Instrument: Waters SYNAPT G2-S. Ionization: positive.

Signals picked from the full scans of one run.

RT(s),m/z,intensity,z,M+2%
738,187.148,4.1e2,-,-
740,603.327,9.5e2,-,-
740,296.297,6.2e2,-,-
740,760.473,5.3e2,-,-
740,339.291,5.2e2,-,-
740,625.312,5.0e2,-,-
742,587.510,4.2e2,-,-
748,149.026,1.7e3,-,-
748,413.295,6.1e2,-,-
751,332.335,4.4e3,1,-
751,505.394,6.1e2,-,-
751,766.537,6.1e2,-,-
753,563.511,6.8e2,-,-
753,281.250,4.6e2,-,-
755,654.551,1.2e3,-,-
757,597.341,1.7e3,-,-
757,402.361,1.0e3,1,-
757,880.524,5.2e2,-,-
757,590.435,3.9e2,-,-
759,333.338,1.3e3,-,-
759,603.330,1.0e3,-,-
761,926.526,8.7e2,-,-
761,927.736,6.9e2,-,-
761,427.311,6.1e2,-,-
761,151.098,4.9e2,-,-
765,626.531,2.4e3,-,-
765,767.673,9.3e2,-,-
765,587.509,6.4e2,-,-
767,284.335,1.3e4,1,-
767,613.527,2.7e3,1,-
767,931.547,7.4e2,-,-
767,254.215,4.4e2,-,-
767,929.754,4.0e2,1,-
767,899.517,3.9e2,-,-
769,391.348,1.3e3,-,-
769,934.556,1.1e3,-,-
769,627.495,8.4e2,-,-
769,413.329,8.3e2,-,-
769,441.326,5.5e2,-,-
769,372.351,5.5e2,-,-
769,771.519,5.1e2,-,-
769,508.315,3.8e2,-,-
771,836.554,3.9e4,-,-
771,579.328,2.2e3,-,-
771,601.312,9.6e2,1,-
771,835.547,9.6e2,-,-
771,551.341,6.9e2,-,-
771,227.131,4.1e2,-,-
771,282.282,3.9e2,-,-
773,435.373,6.8e2,-,-
773,628.497,6.6e2,-,-
773,795.519,6.2e2,-,-
773,908.557,5.7e2,-,-
773,627.468,4.8e2,-,-
776,576.514,3.7e3,-,-
776,427.395,9.6e2,-,-
776,949.532,9.1e2,1,-
776,600.515,7.1e2,-,-
776,296.299,5.5e2,-,-
776,595.369,4.8e2,-,-
776,923.516,3.8e2,-,-
778,601.526,1.4e4,1,-
778,625.527,4.6e3,-,-
778,563.509,9.9e2,1,-
778,603.300,8.3e2,-,-
778,465.363,7.3e2,-,-
778,623.507,5.4e2,-,-
778,710.601,4.8e2,-,-
778,688.526,4.7e2,-,-
778,591.500,4.1e2,-,-
780,585.532,1.2e3,-,-
780,283.266,1.1e3,-,-
780,869.736,6.2e2,-,-
780,265.256,4.8e2,-,-
780,847.561,3.9e2,-,-
782,651.543,4.7e4,1,-
782,837.557,1.8e4,-,-
782,810.538,8.4e2,-,-
782,932.644,6.9e2,-,-
782,888.749,4.5e2,-,-
782,548.549,4.5e2,-,-
782,928.722,4.3e2,-,-
782,786.536,3.7e2,-,-
784,839.561,1.4e3,1,-
784,537.495,9.1e2,-,-
784,628.509,7.9e2,-,-
784,619.323,7.4e2,1,-
784,600.473,6.5e2,-,-
784,496.427,6.2e2,-,-
784,644.503,5.8e2,-,-
784,862.574,4.9e2,-,-
784,283.271,4.8e2,-,-
784,770.516,4.3e2,-,-
784,805.572,4.3e2,-,-
786,551.510,1.0e3,-,-
786,949.514,8.2e2,-,-
786,279.235,6.4e2,-,-
786,853.573,5.8e2,-,-
786,399.330,4.7e2,-,-
786,597.496,3.8e2,-,-
